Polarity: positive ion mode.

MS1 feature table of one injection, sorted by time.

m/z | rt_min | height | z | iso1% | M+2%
139.996 | 9.46 | 2.0e1 | - | - | -
100.512 | 9.47 | 2.2e1 | - | - | -
130.012 | 9.47 | 1.7e1 | - | - | -
154.987 | 9.47 | 1.5e1 | - | - | -
139.991 | 9.50 | 2.3e1 | - | - | -
141.965 | 9.50 | 4.7e1 | - | - | -
184.986 | 9.51 | 1.9e1 | - | - | -
316.272 | 9.52 | 2.8e1 | - | - | -
182.963 | 9.53 | 1.3e1 | - | - | -
158.006 | 9.55 | 2.8e1 | - | - | -
159.970 | 9.56 | 1.4e1 | - | - | -
186.956 | 9.56 | 5.1e1 | - | - | -
112.018 | 9.58 | 5.7e1 | - | - | -
141.963 | 9.58 | 3.7e1 | - | - | -
111.525 | 9.58 | 2.0e1 | - | - | -
241.880 | 9.58 | 1.6e1 | - | - | -
139.987 | 9.60 | 2.7e1 | - | - | -
158.002 | 9.61 | 3.5e1 | - | - | -
275.193 | 9.62 | 3.4e1 | - | - | -
110.022 | 9.63 | 2.7e1 | - | - | -
143.961 | 9.66 | 2.1e1 | - | - | -
115.966 | 9.66 | 1.7e1 | - | - | -
111.524 | 9.67 | 1.8e1 | - | - | -
139.990 | 9.67 | 2.1e1 | - | - | -
154.992 | 9.67 | 1.8e1 | - | - | -
115.969 | 9.69 | 2.3e1 | - | - | -
139.994 | 9.73 | 1.9e1 | - | - | -
333.188 | 9.73 | 1.6e1 | - | - | -
130.012 | 9.75 | 2.0e1 | - | - | -
143.962 | 9.77 | 2.1e1 | - | - | -
100.514 | 9.78 | 2.7e1 | - | - | -
184.983 | 9.78 | 1.6e1 | - | - | -
186.954 | 9.81 | 3.3e1 | - | - | -
186.958 | 9.84 | 4.1e1 | - | - | -
275.194 | 9.84 | 1.9e1 | - | - | -
154.988 | 9.91 | 1.6e1 | - | - | -
183.080 | 9.92 | 7.3e1 | - | - | -
128.957 | 9.92 | 3.9e1 | - | - | -
139.988 | 9.92 | 2.8e1 | - | - | -
111.523 | 9.92 | 2.0e1 | - | - | -
143.960 | 9.95 | 1.7e1 | - | - | -
111.986 | 9.95 | 1.7e1 | - | - | -
110.022 | 9.96 | 2.8e1 | - | - | -
387.178 | 9.99 | 2.4e1 | - | - | -
415.194 | 10.01 | 4.1e1 | - | - | -
130.970 | 10.02 | 3.8e1 | - | - | -
115.971 | 10.02 | 2.2e1 | - | - | -
184.981 | 10.03 | 2.4e1 | - | - | -
416.187 | 10.03 | 1.7e1 | - | - | -
446.232 | 10.04 | 2.4e1 | - | - | -
100.513 | 10.04 | 2.2e1 | - | - | -
113.971 | 10.05 | 5.0e1 | - | - | -
186.957 | 10.07 | 4.1e1 | - | - | -
140.989 | 10.09 | 1.5e1 | - | - | -
139.993 | 10.10 | 3.1e1 | - | - | -
158.004 | 10.10 | 2.8e1 | - | - | -
111.523 | 10.10 | 1.7e1 | - | - | -
415.188 | 10.11 | 7.2e1 | - | - | -
437.168 | 10.11 | 2.9e1 | - | - | -
112.965 | 10.11 | 1.4e1 | - | - | -
460.243 | 10.12 | 6.1e1 | - | - | -
295.199 | 10.12 | 1.4e1 | - | - | -
446.235 | 10.13 | 4.6e1 | - | - | -
113.017 | 10.15 | 1.5e1 | - | - | -
130.968 | 10.16 | 3.5e1 | - | - | -
184.984 | 10.16 | 2.1e1 | - | - | -
241.880 | 10.16 | 1.5e1 | - | - | -
318.288 | 10.17 | 7.6e1 | - | - | -
113.968 | 10.18 | 4.6e1 | - | - | -
128.955 | 10.19 | 4.4e1 | - | - | -
143.964 | 10.21 | 1.8e1 | - | - | -
346.283 | 10.22 | 5.8e1 | - | - | -
337.218 | 10.22 | 7.9e1 | - | - | -
701.292 | 10.24 | 5.2e1 | - | - | -
141.963 | 10.24 | 4.4e1 | - | - | -
253.042 | 10.24 | 2.0e1 | - | - | -
360.293 | 10.25 | 4.8e1 | - | - | -
366.131 | 10.25 | 4.8e1 | - | - | -
704.263 | 10.25 | 2.8e1 | - | - | -
732.240 | 10.25 | 2.7e1 | - | - | -
184.978 | 10.25 | 1.7e1 | - | - | -
111.521 | 10.25 | 1.6e1 | - | - | -
261.211 | 10.26 | 5.6e1 | - | - | -
660.327 | 10.27 | 4.5e1 | - | - | -
706.272 | 10.27 | 2.0e1 | - | - | -
661.319 | 10.27 | 1.5e1 | - | - | -
111.983 | 10.29 | 1.6e1 | - | - | -
346.281 | 10.31 | 4.2e1 | - | - | -
368.628 | 10.31 | 1.4e1 | - | - | -
474.212 | 10.32 | 1.4e1 | - | - | -
1032.445 | 10.34 | 1.5e1 | - | - | -
243.210 | 10.35 | 1.7e1 | - | - | -
779.282 | 10.35 | 1.4e1 | - | - | -
366.127 | 10.36 | 5.3e1 | 2 | 40 | -
733.222 | 10.36 | 2.7e1 | 1 | 67 | -
569.192 | 10.36 | 2.1e1 | - | - | -
677.326 | 10.37 | 5.6e1 | - | - | -
367.628 | 10.37 | 4.5e1 | - | - | -
368.123 | 10.37 | 4.4e1 | - | - | -
705.785 | 10.37 | 3.7e1 | - | - | -
336.241 | 10.37 | 2.1e1 | - | - | -
515.286 | 10.38 | 4.7e1 | - | - | -
704.275 | 10.38 | 3.9e1 | 2 | 60 | -
262.216 | 10.38 | 2.3e1 | - | - | -
707.284 | 10.38 | 2.1e1 | - | - | -
115.969 | 10.39 | 2.4e1 | - | - | -
113.967 | 10.41 | 4.5e1 | - | - | -
158.002 | 10.41 | 3.1e1 | - | - | -
143.963 | 10.41 | 2.0e1 | - | - | -
111.987 | 10.41 | 1.6e1 | - | - | -
474.215 | 10.41 | 1.6e1 | - | - | -
130.969 | 10.43 | 3.2e1 | - | - | -
100.513 | 10.43 | 2.8e1 | - | - | -
540.276 | 10.43 | 1.8e1 | - | - | -
452.215 | 10.44 | 1.4e1 | - | - | -
111.525 | 10.47 | 2.3e1 | - | - | -
113.019 | 10.49 | 1.5e1 | - | - | -
367.630 | 10.51 | 4.4e1 | - | - | -
732.234 | 10.52 | 5.9e1 | - | - | -
366.126 | 10.52 | 4.5e1 | - | - | -
728.223 | 10.52 | 3.2e1 | - | - | -
735.230 | 10.52 | 2.6e1 | - | - | -
704.784 | 10.53 | 6.9e1 | - | - | -
729.254 | 10.53 | 1.8e1 | - | - | -
723.388 | 10.53 | 1.5e1 | - | - | -
516.284 | 10.54 | 5.2e1 | - | - | -
1353.638 | 10.54 | 3.4e1 | - | - | -
703.265 | 10.54 | 2.1e1 | - | - | -
702.287 | 10.54 | 6.6e1 | - | - | -
141.961 | 10.54 | 3.2e1 | - | - | -
1043.945 | 10.55 | 3.7e1 | - | - | -
229.141 | 10.55 | 2.4e1 | - | - | -
732.710 | 10.55 | 1.6e1 | - | - | -
569.215 | 10.57 | 3.0e1 | - | - | -
366.628 | 10.57 | 1.8e1 | - | - | -
158.004 | 10.60 | 2.4e1 | - | - | -
741.225 | 10.60 | 1.7e1 | - | - | -
726.254 | 10.60 | 1.7e1 | - | - | -
715.268 | 10.61 | 4.7e1 | 1 | 51 | -
366.132 | 10.61 | 4.4e1 | - | - | -
735.244 | 10.61 | 2.6e1 | - | - | -
673.256 | 10.62 | 6.7e1 | - | - | -
1042.910 | 10.62 | 3.5e1 | - | - | -
733.237 | 10.63 | 6.1e1 | - | - | -
593.199 | 10.63 | 4.2e1 | - | - | -
1381.587 | 10.63 | 2.3e1 | - | - | -
1379.595 | 10.63 | 1.8e1 | - | - | -
772.230 | 10.63 | 1.8e1 | - | - | -
722.377 | 10.64 | 5.8e1 | 1 | 54 | -
633.228 | 10.64 | 5.7e1 | - | - | -
1407.530 | 10.64 | 4.5e1 | - | - | -
1044.941 | 10.64 | 4.2e1 | - | - | -
569.202 | 10.64 | 3.5e1 | - | - | -
735.228 | 10.64 | 2.9e1 | - | - | -
286.110 | 10.64 | 2.4e1 | - | - | -
1382.062 | 10.64 | 2.2e1 | 2 | 116 | -
1046.406 | 10.64 | 1.9e1 | - | - | -
369.123 | 10.64 | 1.9e1 | - | - | -
539.241 | 10.64 | 1.8e1 | - | - | -
570.197 | 10.64 | 1.4e1 | - | - | -
1043.431 | 10.65 | 6.6e1 | 2 | 95 | -
243.203 | 10.65 | 6.5e1 | - | - | -
1370.647 | 10.65 | 6.3e1 | 1 | 80 | -
368.128 | 10.65 | 6.1e1 | - | - | -
309.191 | 10.65 | 2.9e1 | - | - | -
730.720 | 10.65 | 2.1e1 | - | - | -
573.187 | 10.65 | 1.9e1 | - | - | -
540.260 | 10.65 | 4.5e1 | - | - | -
595.239 | 10.65 | 3.8e1 | - | - | -
1217.565 | 10.65 | 3.5e1 | - | - | -
293.195 | 10.65 | 3.3e1 | - | - | -
625.764 | 10.65 | 3.0e1 | - | - | -
279.224 | 10.65 | 2.8e1 | - | - | -
779.232 | 10.65 | 2.1e1 | - | - | -
1271.561 | 10.65 | 1.3e1 | - | - | -
492.244 | 10.66 | 5.5e1 | - | - | -
468.285 | 10.66 | 2.8e1 | - | - | -
541.273 | 10.66 | 1.4e1 | - | - | -
130.970 | 10.69 | 3.2e1 | - | - | -
139.990 | 10.70 | 3.1e1 | - | - | -
186.960 | 10.71 | 3.5e1 | - | - | -
458.242 | 10.71 | 3.4e1 | - | - | -
731.221 | 10.72 | 1.7e1 | - | - | -
450.203 | 10.73 | 2.6e1 | - | - | -
115.967 | 10.73 | 1.6e1 | - | - | -
699.291 | 10.76 | 2.7e1 | - | - | -
287.611 | 10.76 | 1.9e1 | - | - | -
617.206 | 10.76 | 2.7e1 | - | - | -
540.271 | 10.77 | 5.9e1 | - | - | -
141.959 | 10.77 | 3.2e1 | - | - | -
493.233 | 10.77 | 2.5e1 | - | - | -
140.997 | 10.77 | 1.3e1 | - | - | -
494.296 | 10.80 | 1.4e1 | - | - | -
128.954 | 10.81 | 3.1e1 | - | - | -
113.020 | 10.82 | 1.5e1 | - | - | -
110.023 | 10.82 | 3.0e1 | - | - | -
158.003 | 10.82 | 2.7e1 | - | - | -
130.010 | 10.82 | 1.7e1 | - | - | -
112.020 | 10.84 | 7.8e1 | - | - | -
113.966 | 10.84 | 4.4e1 | - | - | -
100.515 | 10.85 | 2.3e1 | - | - | -
165.988 | 10.86 | 1.4e1 | - | - | -
130.974 | 10.87 | 3.1e1 | - | - | -
111.524 | 10.90 | 2.4e1 | - | - | -
259.188 | 10.90 | 1.5e1 | - | - | -
1016.446 | 10.92 | 1.9e1 | - | - | -
353.128 | 10.92 | 1.4e1 | - | - | -
113.970 | 10.93 | 4.0e1 | - | - | -
348.123 | 10.93 | 2.8e1 | - | - | -
154.983 | 10.93 | 1.4e1 | - | - | -
130.967 | 10.94 | 2.8e1 | - | - | -
158.004 | 10.94 | 2.5e1 | - | - | -
145.956 | 10.95 | 1.4e1 | - | - | -
115.969 | 10.96 | 2.3e1 | - | - | -
494.300 | 10.96 | 2.0e1 | - | - | -
141.965 | 10.98 | 4.2e1 | - | - | -
139.990 | 10.98 | 3.2e1 | - | - | -
157.999 | 10.99 | 2.6e1 | - | - | -
553.388 | 10.99 | 2.5e1 | - | - | -
351.130 | 11.00 | 4.5e1 | - | - | -
595.250 | 11.00 | 3.9e1 | - | - | -
331.116 | 11.01 | 3.5e1 | - | - | -
330.110 | 11.01 | 1.6e1 | - | - | -
335.236 | 11.02 | 3.4e1 | - | - | -
649.149 | 11.02 | 1.4e1 | - | - | -
130.972 | 11.03 | 2.5e1 | - | - | -
259.200 | 11.04 | 3.0e1 | - | - | -
469.203 | 11.04 | 4.5e1 | - | - | -
115.971 | 11.04 | 1.9e1 | - | - | -
154.992 | 11.04 | 1.6e1 | - | - | -
110.022 | 11.05 | 3.1e1 | - | - | -
432.866 | 11.06 | 1.7e1 | - | - | -
100.513 | 11.07 | 2.6e1 | - | - | -
494.295 | 11.08 | 3.8e1 | - | - | -
140.994 | 11.08 | 1.7e1 | - | - | -
130.010 | 11.10 | 1.4e1 | - | - | -
469.089 | 11.11 | 1.5e1 | - | - | -
506.222 | 11.13 | 2.8e1 | - | - | -
701.334 | 11.14 | 2.0e1 | - | - | -
558.126 | 11.15 | 3.2e1 | - | - | -
130.968 | 11.15 | 2.8e1 | - | - | -
335.221 | 11.15 | 2.0e1 | - | - | -
115.969 | 11.15 | 2.2e1 | - | - | -
143.962 | 11.15 | 1.6e1 | - | - | -
291.187 | 11.16 | 5.6e1 | - | - | -
1009.419 | 11.16 | 2.0e1 | - | - | -
113.020 | 11.16 | 1.3e1 | - | - | -
487.217 | 11.17 | 7.6e1 | - | - | -
469.208 | 11.17 | 4.3e1 | - | - | -
1009.439 | 11.17 | 2.0e1 | - | - | -
112.524 | 11.17 | 1.5e1 | - | - | -
184.981 | 11.18 | 2.6e1 | - | - | -
982.467 | 11.18 | 2.3e1 | - | - | -
563.138 | 11.18 | 1.7e1 | - | - | -
143.959 | 11.19 | 2.6e1 | - | - | -
469.196 | 11.20 | 4.3e1 | - | - | -
523.322 | 11.20 | 2.5e1 | - | - | -
452.221 | 11.20 | 5.0e1 | - | - | -
601.226 | 11.20 | 3.1e1 | - | - | -
543.275 | 11.22 | 1.8e1 | - | - | -
184.986 | 11.23 | 2.8e1 | - | - | -
113.018 | 11.25 | 1.5e1 | - | - | -
110.025 | 11.26 | 2.6e1 | - | - | -
337.262 | 11.26 | 6.4e1 | - | - | -
542.280 | 11.27 | 4.4e1 | - | - | -
480.278 | 11.27 | 3.4e1 | - | - | -
636.165 | 11.27 | 1.9e1 | - | - | -
130.010 | 11.27 | 1.5e1 | - | - | -
354.256 | 11.28 | 5.2e1 | - | - | -
112.521 | 11.29 | 1.6e1 | - | - | -
635.159 | 11.31 | 6.6e1 | - | - | -
601.217 | 11.31 | 5.0e1 | - | - | -
113.966 | 11.31 | 3.7e1 | - | - | -
498.280 | 11.31 | 2.5e1 | - | - | -
635.150 | 11.31 | 5.2e1 | - | - | -
597.272 | 11.31 | 1.4e1 | - | - | -
633.157 | 11.32 | 4.9e1 | - | - | -
732.242 | 11.32 | 1.9e1 | - | - | -
355.268 | 11.33 | 3.3e1 | - | - | -
128.955 | 11.33 | 2.4e1 | - | - | -
287.619 | 11.33 | 1.8e1 | - | - | -
619.214 | 11.34 | 2.4e1 | - | - | -
580.249 | 11.35 | 7.7e1 | - | - | -
263.228 | 11.35 | 2.4e1 | - | - | -
602.229 | 11.35 | 1.9e1 | - | - | -
603.203 | 11.35 | 1.8e1 | - | - | -
440.242 | 11.36 | 1.8e1 | - | - | -
259.199 | 11.36 | 6.8e1 | - | - | -
558.131 | 11.37 | 5.8e1 | - | - | -
336.249 | 11.37 | 5.0e1 | - | - | -
413.192 | 11.37 | 2.2e1 | - | - | -
1063.329 | 11.37 | 1.5e1 | - | - | -
696.367 | 11.38 | 3.0e1 | - | - | -
241.186 | 11.38 | 2.9e1 | - | - | -
443.163 | 11.38 | 1.8e1 | - | - | -
497.279 | 11.39 | 7.9e1 | - | - | -
560.342 | 11.39 | 6.7e1 | - | - | -
337.261 | 11.39 | 6.1e1 | - | - | -
532.313 | 11.39 | 5.9e1 | - | - | -
561.148 | 11.39 | 5.0e1 | - | - | -
559.132 | 11.39 | 4.7e1 | - | - | -
113.968 | 11.39 | 3.8e1 | - | - | -
511.219 | 11.39 | 3.4e1 | - | - | -
139.994 | 11.39 | 2.4e1 | - | - | -
141.956 | 11.39 | 2.0e1 | - | - | -
403.123 | 11.39 | 1.5e1 | - | - | -
547.318 | 11.40 | 2.4e1 | - | - | -
111.522 | 11.40 | 1.6e1 | - | - | -
1009.412 | 11.41 | 7.1e1 | - | - | -
507.239 | 11.41 | 6.2e1 | 1 | 50 | -
354.260 | 11.41 | 5.0e1 | - | - | -
229.041 | 11.41 | 4.9e1 | - | - | -
1052.527 | 11.42 | 5.2e1 | - | - | -
992.519 | 11.42 | 3.7e1 | - | - | -
293.204 | 11.42 | 3.1e1 | - | - | -
1026.464 | 11.42 | 2.7e1 | - | - | -
1065.323 | 11.42 | 2.6e1 | - | - | -
370.146 | 11.42 | 1.8e1 | - | - | -
337.256 | 11.42 | 5.7e1 | - | - | -
275.195 | 11.42 | 5.1e1 | - | - | -
293.193 | 11.42 | 3.3e1 | - | - | -
1080.384 | 11.44 | 1.7e1 | - | - | -
1028.426 | 11.44 | 1.6e1 | - | - | -
482.290 | 11.45 | 5.4e1 | - | - | -
263.232 | 11.45 | 2.8e1 | - | - | -
534.174 | 11.45 | 2.1e1 | - | - | -
115.965 | 11.45 | 1.5e1 | - | - | -
566.169 | 11.45 | 1.4e1 | - | - | -
1026.499 | 11.46 | 5.2e1 | - | - | -
1065.340 | 11.46 | 4.3e1 | - | - | -
275.190 | 11.46 | 4.1e1 | - | - | -
560.145 | 11.46 | 3.5e1 | - | - | -
287.619 | 11.46 | 3.4e1 | - | - | -
521.551 | 11.46 | 2.2e1 | - | - | -
260.203 | 11.46 | 1.7e1 | - | - | -
413.194 | 11.47 | 3.2e1 | - | - | -
155.003 | 11.47 | 3.0e1 | - | - | -
619.219 | 11.47 | 2.9e1 | - | - | -
532.179 | 11.47 | 1.8e1 | - | - | -
241.190 | 11.47 | 4.0e1 | - | - | -
991.398 | 11.47 | 2.5e1 | - | - | -
461.264 | 11.47 | 2.3e1 | - | - | -
540.216 | 11.47 | 1.8e1 | - | - | -
473.114 | 11.47 | 1.6e1 | - | - | -
1032.400 | 11.47 | 1.4e1 | - | - | -
1011.426 | 11.48 | 7.7e1 | - | - | -
1040.599 | 11.48 | 3.2e1 | - | - | -
526.234 | 11.48 | 2.2e1 | - | - | -
562.136 | 11.48 | 2.1e1 | - | - | -
1027.487 | 11.49 | 3.3e1 | - | - | -
1063.354 | 11.49 | 3.2e1 | - | - | -
453.212 | 11.49 | 2.8e1 | - | - | -
633.151 | 11.49 | 2.7e1 | - | - | -
580.255 | 11.50 | 6.8e1 | - | - | -
558.133 | 11.50 | 6.2e1 | - | - | -
1010.430 | 11.50 | 5.8e1 | - | - | -
563.144 | 11.50 | 3.3e1 | - | - | -
293.198 | 11.50 | 2.9e1 | - | - | -
529.213 | 11.51 | 6.4e1 | - | - | -
955.497 | 11.51 | 5.2e1 | - | - | -
1012.427 | 11.51 | 4.3e1 | - | - | -
581.232 | 11.51 | 2.1e1 | - | - | -
1079.418 | 11.51 | 2.0e1 | - | - | -
1037.383 | 11.51 | 1.6e1 | - | - | -
575.190 | 11.51 | 1.5e1 | - | - | -
287.116 | 11.51 | 1.5e1 | - | - | -
993.514 | 11.52 | 8.0e1 | - | - | -
1041.485 | 11.52 | 4.5e1 | - | - | -
1077.403 | 11.52 | 3.4e1 | - | - | -
423.246 | 11.52 | 2.4e1 | - | - | -
1042.466 | 11.52 | 1.8e1 | - | - | -
539.246 | 11.53 | 6.2e1 | - | - | -
1075.398 | 11.53 | 3.8e1 | - | - | -
540.722 | 11.53 | 3.1e1 | - | - | -
508.244 | 11.53 | 2.7e1 | - | - | -
186.961 | 11.53 | 2.3e1 | - | - | -
471.208 | 11.53 | 5.9e1 | 1 | 31 | -
635.157 | 11.53 | 3.7e1 | - | - | -
287.616 | 11.54 | 4.6e1 | - | - | -
1082.427 | 11.54 | 1.9e1 | - | - | -
997.544 | 11.55 | 7.2e1 | - | - | -
423.253 | 11.55 | 3.5e1 | - | - | -
545.246 | 11.56 | 2.8e1 | - | - | -
516.283 | 11.56 | 2.6e1 | - | - | -
1039.577 | 11.57 | 7.3e1 | - | - | -
412.188 | 11.57 | 6.9e1 | - | - | -
546.755 | 11.57 | 5.0e1 | - | - | -
574.214 | 11.57 | 2.1e1 | - | - | -
805.895 | 11.57 | 1.5e1 | - | - | -
569.188 | 11.58 | 5.0e1 | - | - | -
545.755 | 11.58 | 4.8e1 | - | - | -
581.243 | 11.58 | 4.1e1 | - | - | -
286.117 | 11.58 | 2.0e1 | - | - | -
240.092 | 11.58 | 2.0e1 | - | - | -
1151.400 | 11.58 | 1.7e1 | - | - | -
337.155 | 11.58 | 1.4e1 | - | - | -
620.215 | 11.58 | 2.2e1 | - | - | -
387.228 | 11.58 | 1.6e1 | - | - | -
544.741 | 11.59 | 4.8e1 | - | - | -
521.927 | 11.59 | 3.2e1 | - | - | -
